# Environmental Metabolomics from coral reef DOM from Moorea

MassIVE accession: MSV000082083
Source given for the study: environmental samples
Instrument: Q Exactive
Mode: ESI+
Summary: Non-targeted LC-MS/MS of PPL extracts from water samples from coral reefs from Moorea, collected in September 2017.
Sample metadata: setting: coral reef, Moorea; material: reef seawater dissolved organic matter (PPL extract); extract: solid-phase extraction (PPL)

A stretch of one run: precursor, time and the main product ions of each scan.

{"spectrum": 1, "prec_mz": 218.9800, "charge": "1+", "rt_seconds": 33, "data": [[84.960,2],[116.988,1],[134.999,3],[153.010,1],[162.994,3],[172.978,3],[182.962,1],[190.989,19],[195.974,1],[200.973,17],[218.984,100]]}

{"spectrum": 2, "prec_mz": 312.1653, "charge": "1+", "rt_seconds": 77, "data": [[117.055,21],[127.039,100],[136.968,17],[288.928,72]]}

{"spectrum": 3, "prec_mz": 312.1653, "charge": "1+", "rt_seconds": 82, "data": [[117.055,27],[127.039,100],[288.928,58]]}

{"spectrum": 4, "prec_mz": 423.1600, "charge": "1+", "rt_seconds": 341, "data": [[83.049,9],[157.101,8],[173.097,16],[183.118,8],[185.096,9],[187.112,8],[211.113,9],[213.127,9],[215.107,9],[229.123,15],[253.124,8],[255.139,9],[257.118,8],[285.113,9],[285.149,16],[299.128,18],[317.138,8],[327.123,20],[327.158,13],[341.176,9],[345.135,22],[345.172,9],[359.150,24],[387.144,23],[387.185,9],[391.138,8],[405.157,23],[423.163,100]]}

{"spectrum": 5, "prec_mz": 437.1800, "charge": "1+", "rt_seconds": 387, "data": [[117.055,7],[119.086,7],[123.080,6],[135.081,6],[157.101,11],[173.096,6],[203.106,6],[239.107,6],[239.142,6],[253.122,11],[281.118,10],[285.149,12],[299.128,11],[313.144,12],[327.161,12],[341.139,16],[341.175,7],[345.133,6],[345.172,6],[359.148,13],[359.187,6],[373.164,10],[373.204,6],[387.142,11],[401.158,6],[405.156,18],[419.168,6],[437.177,100]]}

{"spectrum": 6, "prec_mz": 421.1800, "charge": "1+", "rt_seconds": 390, "data": [[81.070,77],[105.070,50],[109.065,44],[131.086,49],[171.117,43],[173.096,39],[183.116,41],[189.092,43],[199.112,83],[216.175,80],[217.178,81],[255.138,45],[269.119,68],[269.154,79],[297.148,100],[311.128,77],[311.163,41],[315.157,65],[325.143,40],[329.137,39],[339.159,49],[343.156,88],[357.170,49],[359.186,42],[385.164,71],[389.159,90],[403.131,39],[403.176,86]]}

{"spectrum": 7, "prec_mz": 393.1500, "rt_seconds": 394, "data": [[87.044,11],[89.060,15],[133.101,8],[157.101,9],[165.090,9],[185.095,11],[185.131,8],[187.111,9],[213.091,8],[213.126,8],[227.141,11],[241.121,11],[251.141,9],[255.099,8],[255.137,10],[269.115,10],[269.152,12],[283.133,8],[283.168,10],[297.145,10],[301.142,8],[315.121,8],[315.156,11],[329.172,10],[357.167,11],[375.140,10],[375.180,12],[393.148,100]]}

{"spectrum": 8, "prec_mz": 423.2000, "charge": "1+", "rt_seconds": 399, "data": [[84.081,79],[120.081,78],[145.102,62],[147.081,42],[157.101,41],[171.117,42],[187.112,41],[189.092,41],[203.107,41],[215.108,67],[239.107,80],[243.138,71],[255.138,61],[271.133,82],[285.113,41],[285.148,86],[299.129,85],[299.161,48],[317.137,42],[327.122,73],[327.159,100],[331.154,64],[341.175,62],[359.149,68],[359.188,55],[373.166,79],[387.180,81],[405.149,50]]}

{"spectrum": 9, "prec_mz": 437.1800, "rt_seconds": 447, "data": [[97.065,5],[99.044,13],[105.070,9],[107.085,5],[109.065,10],[119.086,5],[145.102,6],[157.102,12],[163.112,5],[171.117,9],[173.096,5],[175.112,5],[183.117,5],[187.112,5],[205.123,5],[225.129,5],[229.123,9],[241.124,5],[271.132,9],[281.153,6],[295.132,5],[299.128,5],[341.175,5],[345.171,6],[359.148,6],[373.203,8],[387.182,5],[437.174,100]]}

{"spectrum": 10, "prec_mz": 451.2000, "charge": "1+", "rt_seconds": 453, "data": [[81.070,11],[84.081,6],[93.070,5],[95.086,6],[99.044,6],[107.085,5],[109.065,6],[109.101,5],[123.080,5],[135.081,5],[145.101,6],[157.101,7],[159.117,5],[161.097,6],[183.117,6],[221.133,5],[295.131,5],[299.130,5],[313.179,7],[341.138,6],[355.154,5],[355.191,7],[373.164,6],[401.157,6],[419.170,6],[433.183,5],[447.347,6],[451.199,100]]}
